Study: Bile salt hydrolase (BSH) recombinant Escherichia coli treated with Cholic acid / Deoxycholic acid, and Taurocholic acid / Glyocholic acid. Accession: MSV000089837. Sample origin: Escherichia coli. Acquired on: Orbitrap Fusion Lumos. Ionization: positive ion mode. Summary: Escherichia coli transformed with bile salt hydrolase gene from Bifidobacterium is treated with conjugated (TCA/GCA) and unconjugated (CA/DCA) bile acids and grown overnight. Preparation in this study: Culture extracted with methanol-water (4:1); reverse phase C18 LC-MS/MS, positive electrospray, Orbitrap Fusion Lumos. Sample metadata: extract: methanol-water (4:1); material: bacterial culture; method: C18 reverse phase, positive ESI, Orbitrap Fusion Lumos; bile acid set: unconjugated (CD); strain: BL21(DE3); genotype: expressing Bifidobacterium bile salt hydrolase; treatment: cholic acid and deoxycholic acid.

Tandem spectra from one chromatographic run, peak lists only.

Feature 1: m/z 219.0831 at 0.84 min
Ion m/z:
62.9817 84.0807 86.9929 159.0504 177.0609 202.0561 219.0827
Intensity:
6 3 5 50 26 3 100

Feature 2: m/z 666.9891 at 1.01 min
Ion m/z:
191.0765 242.9252 259.0638 327.0513 395.0388 463.0259 531.0135
Intensity:
100 4 9 65 14 20 9

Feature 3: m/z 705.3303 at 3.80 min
Ion m/z:
86.0967 118.0867 129.1027 171.1136 175.1085 288.1931
Intensity:
46 5 5 21 12 100

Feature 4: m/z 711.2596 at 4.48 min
Ion m/z:
84.0447 139.0872 140.0113 165.0666 167.0822 183.0772 183.1137 197.0929 199.1087 210.1247 225.0879 227.1036 229.1193 244.1303 250.1197 268.1305 278.1147 296.1255 321.1573 326.1727 344.1833 349.1524 368.0872 413.2052 450.2005 478.1956 496.2061 511.1826 576.1729 577.2648 594.1834 595.2753 613.2858 675.2421 693.2524 711.2632
Intensity:
5 22 5 9 36 7 6 6 15 5 5 31 10 6 10 5 8 75 42 11 62 29 8 73 9 43 5 9 21 11 11 94 71 8 22 100

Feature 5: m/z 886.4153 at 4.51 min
Ion m/z:
195.1128 199.1077 227.1026 296.1241 296.1605 324.1554 340.1867 409.2448 437.2396 522.2197 551.2826 569.2932 573.2881 635.3037 653.3140 670.3406 767.3571 850.3945 868.4049 886.4158
Intensity:
7 9 13 4 5 24 5 9 12 8 8 4 6 10 22 100 7 6 6 91

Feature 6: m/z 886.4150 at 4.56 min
Ion m/z:
195.1128 199.1076 227.1025 296.1605 324.1553 340.1866 409.2447 437.2394 522.2193 551.2825 573.2878 635.3034 653.3138 670.3404 767.3569 850.3937 868.4044 886.4153
Intensity:
6 8 12 5 25 5 8 13 7 8 7 10 20 100 6 6 6 88

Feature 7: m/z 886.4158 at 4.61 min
Ion m/z:
195.1129 199.1078 227.1026 296.1606 324.1555 340.1869 409.2448 437.2397 522.2196 551.2828 573.2883 635.3038 653.3141 670.3408 767.3571 850.3944 868.4052 886.4158
Intensity:
7 7 11 4 24 5 9 12 6 8 7 10 22 100 6 5 6 92

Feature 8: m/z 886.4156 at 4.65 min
Ion m/z:
195.1128 199.1076 227.1026 296.1604 324.1553 340.1867 409.2447 437.2394 522.2195 551.2825 573.2880 635.3035 653.3138 670.3405 767.3569 850.3939 868.4045 869.3884 886.4155
Intensity:
7 7 11 5 22 6 8 12 8 6 7 10 22 100 7 5 6 4 90

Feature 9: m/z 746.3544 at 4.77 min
Ion m/z:
84.0447 84.0811 129.1028 130.0869 147.1135 167.0824 178.0507 195.0774 217.1346 226.1561 244.1303 244.1668 245.1301 259.0760 292.1306 328.1342 356.1295 391.2362 411.2050 475.2037 488.2896 505.2510 614.3071 682.3598 746.3581
Intensity:
1 3 3 2 3 4 1 3 14 5 2 19 1 4 2 1 2 1 2 1 4 1 1 20 100

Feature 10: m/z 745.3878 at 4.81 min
Ion m/z:
84.0446 86.0967 115.0870 130.0504 136.0763 147.0770 200.1039 226.1197 227.1036 233.1295 244.1302 261.1245 298.1411 315.1677 344.1833 345.1865 502.2686 504.2478 575.2855 745.3893
Intensity:
5 5 7 6 6 15 6 19 10 23 100 14 7 63 13 9 10 94 69 95

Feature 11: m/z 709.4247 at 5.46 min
Ion m/z:
86.0968 115.0871 169.1344 185.1658 186.0883 187.0723 197.1295 204.0990 213.1609 226.1198 284.1255 301.1522 310.2142 409.2833 497.2747 709.4283
Intensity:
4 5 14 6 8 6 7 6 7 17 9 100 8 9 49 53

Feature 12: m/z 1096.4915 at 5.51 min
Ion m/z:
195.0765 225.0983 226.0823 229.1547 240.0979 241.0819 243.1088 258.1085 337.1143 339.2029 351.1300 354.1410 355.1250 357.2134 368.1567 369.1407 372.1517 386.1672 438.1622 448.1465 465.1730 466.1571 483.1836 500.2102 559.1788 594.2159 611.2422 628.2689 722.2743 723.2582 740.2847 757.3114 833.3063 850.3329 851.3171 868.3435
Intensity:
4 5 10 9 7 13 10 8 9 11 7 8 5 16 6 20 6 9 7 6 6 10 22 16 4 15 72 5 5 20 100 13 4 6 27 66

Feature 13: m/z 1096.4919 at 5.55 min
Ion m/z:
195.0764 225.0981 226.0821 229.1546 240.0977 241.0818 243.1087 258.1083 337.1142 339.2028 340.1866 351.1299 354.1408 355.1248 357.2133 368.1566 369.1405 372.1514 386.1670 438.1620 448.1464 465.1728 466.1569 483.1833 500.2099 594.2156 611.2419 722.2739 723.2577 740.2843 757.3110 850.3325 851.3163 868.3430 1096.4901
Intensity:
5 5 9 9 6 12 9 7 10 10 4 6 7 4 16 6 19 5 10 6 5 7 10 20 17 13 73 4 19 100 13 6 28 67 4

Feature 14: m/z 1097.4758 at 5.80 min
Ion m/z:
129.0658 181.0607 229.1546 240.0978 241.0818 244.0927 258.1084 339.2028 351.1300 354.1409 355.1248 356.1089 357.2133 369.1406 372.1514 373.1355 438.1621 466.1570 483.1833 484.1674 486.2558 501.1940 594.2155 595.1996 612.2260 629.2525 723.2574 724.2418 729.3408 741.2683 758.2949 851.3166 852.3009 857.3994 869.3272 1097.4741
Intensity:
8 6 19 8 16 20 9 11 8 7 16 7 20 33 11 11 7 7 7 21 8 36 10 6 74 16 14 8 6 100 14 19 10 6 85 6

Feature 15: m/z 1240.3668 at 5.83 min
Ion m/z:
137.8162 171.0764 181.0609 199.0714 201.1234 228.0980 256.0929 262.1035 325.1144 351.1301 408.1517 426.1622 484.2041 537.1943 555.2053 652.2214 654.2740 659.1920 670.2316 752.2498 765.3052 783.3154 798.2900 816.3013 881.2931 914.2780 979.2707 996.3199 1012.2547 1026.4016 1044.4114 1094.2965 1124.3789 1142.3890 1222.3546 1240.3658
Intensity:
3 2 3 3 5 4 4 2 3 3 4 3 5 3 4 5 3 3 8 3 2 3 2 6 6 3 6 5 4 3 9 10 7 49 3 100

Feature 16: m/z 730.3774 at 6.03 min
Ion m/z:
120.0813 141.1029 143.1186 169.0980 171.1135 199.1087 201.0879 217.1346 227.1037 245.1144 245.1296 268.1668 296.1620 316.1520 387.2416 392.1837 415.2364 458.2788 463.2212 486.2738 489.2371 560.2747 730.3809
Intensity:
8 4 8 8 9 10 7 28 21 81 14 5 4 71 3 6 8 6 4 20 70 80 100

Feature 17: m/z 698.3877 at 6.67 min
Ion m/z:
86.0967 127.0872 155.0822 183.1501 211.1452 217.1347 240.1718 245.1297 252.1355 268.1669 300.1934 337.2251 357.2150 365.2204 454.2685 601.3375 698.3909
Intensity:
3 7 15 12 6 7 3 4 5 4 12 19 6 11 66 4 100

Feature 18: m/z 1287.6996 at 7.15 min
Ion m/z:
199.1077 217.1335 227.1026 245.1284 344.1817 530.2975 588.3028 758.4080
Intensity:
7 7 13 4 45 5 41 100

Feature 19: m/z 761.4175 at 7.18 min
Ion m/z:
120.0807 183.1128 199.1077 200.1111 217.1335 218.1369 219.1400 227.1026 228.1060 229.1076 229.1182 230.1217 245.1285 246.1318 344.1817 345.1850 346.1870 347.1896 416.2374 417.2394 493.2554 494.2585 588.3029 589.3063 590.3088 591.3114 644.3380 662.3482 743.4065 761.4166
Intensity:
4 4 11 7 11 13 4 24 17 7 6 4 5 6 36 52 46 20 5 5 5 4 4 23 55 86 4 4 4 100

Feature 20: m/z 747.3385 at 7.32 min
Ion m/z:
83.0366 84.0811 101.1077 129.1028 130.0869 147.1135 217.1346 226.1562 232.0649 244.1668 329.1182 357.1133 488.2900 619.3307 747.3422
Intensity:
4 3 1 3 2 3 1 4 2 18 2 8 1 1 100

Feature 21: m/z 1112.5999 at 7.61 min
Ion m/z:
120.0806 217.1335 245.1283 342.1812 427.2705 442.1934 455.2652 472.2918 486.2709 555.3290 583.3241 654.3973 682.3920 781.4606 914.4621 1112.5986
Intensity:
9 11 6 10 7 3 12 7 4 5 26 3 6 30 80 100

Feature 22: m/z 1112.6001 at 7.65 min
Ion m/z:
120.0807 217.1336 245.1285 332.1454 342.1814 427.2707 455.2656 472.2920 486.2715 555.3293 583.3244 682.3924 781.4609 914.4623 1112.5991
Intensity:
9 10 7 3 10 6 12 7 5 5 24 5 30 80 100

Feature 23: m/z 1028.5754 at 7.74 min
Ion m/z:
120.0805 121.0839 126.0547 195.1125 217.1333 218.1366 245.1128 245.1281 246.1315 342.1810 343.1842 344.1870 428.2735 429.2761 455.2653 456.2682 457.2711 473.2948 474.2979 556.3338 583.3241 584.3271 585.3298 586.3325 655.4065 656.4081 684.3977 782.4635 783.4666 784.4693 828.4327 829.4355 830.4382 1028.5756
Intensity:
7 3 2 2 6 5 2 4 2 4 4 2 3 2 3 6 4 3 2 2 3 9 10 7 2 2 2 7 12 19 9 29 47 100

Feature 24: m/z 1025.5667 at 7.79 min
Ion m/z:
120.0806 121.0840 195.1126 217.1333 218.1367 245.1130 245.1282 246.1316 342.1810 343.1843 427.2701 428.2733 455.2649 456.2682 457.2710 472.2916 473.2946 487.2738 556.3337 583.3235 584.3268 585.3295 655.4042 683.3951 684.3978 781.4598 782.4631 783.4659 827.4293 828.4319 829.4349
Intensity:
14 4 5 14 7 6 9 5 10 8 5 6 10 13 7 5 6 4 5 12 23 20 5 4 6 6 20 46 8 44 100

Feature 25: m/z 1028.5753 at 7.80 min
Ion m/z:
120.0805 121.0839 195.1126 217.1333 218.1366 245.1129 245.1281 246.1315 342.1810 343.1844 344.1870 428.2731 429.2758 455.2651 456.2680 457.2708 458.2742 473.2943 474.2972 487.2737 557.3364 583.3236 584.3268 585.3296 586.3324 655.4048 656.4074 684.3979 685.4009 782.4630 783.4660 784.4684 828.4322 829.4349 830.4374 1028.5746
Intensity:
6 2 2 6 4 2 4 3 4 4 2 3 2 3 6 5 2 3 2 2 2 3 9 10 7 2 2 2 2 7 11 19 7 27 44 100

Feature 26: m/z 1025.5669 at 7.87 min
Ion m/z:
120.0807 217.1336 218.1369 245.1132 245.1285 246.1321 342.1813 343.1847 427.2704 428.2737 455.2652 456.2688 457.2717 472.2919 473.2948 487.2745 556.3339 583.3241 584.3273 585.3299 654.4034 655.4066 683.3961 684.3985 781.4610 782.4636 783.4664 827.4297 828.4326 829.4353
Intensity:
13 14 7 6 10 4 8 9 4 6 8 15 6 4 7 4 4 11 22 20 4 7 5 6 5 19 42 7 41 100

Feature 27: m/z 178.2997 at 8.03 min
Ion m/z:
105.0964 115.9305 116.0522 147.8972 159.9637
Intensity:
49 54 63 57 100

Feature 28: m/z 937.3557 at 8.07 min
Ion m/z:
102.0548 130.0497 213.0868 230.1134 241.0817 269.0766 329.1817 367.0536 370.1245 380.1088 398.1194 496.0961 511.2034 581.1854 609.1801 610.2717 680.2537 708.2482
Intensity:
9 5 7 59 16 25 26 4 7 16 59 28 7 12 100 4 6 87

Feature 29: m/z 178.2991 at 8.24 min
Ion m/z:
62.9827 121.9871 124.0180 145.9281 146.8478 147.8966 159.9643
Intensity:
77 72 76 69 100 70 88

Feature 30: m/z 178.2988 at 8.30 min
Ion m/z:
51.0084 59.0620 60.0185 91.0540 154.1724 155.0636 159.9641
Intensity:
81 69 62 82 75 96 100
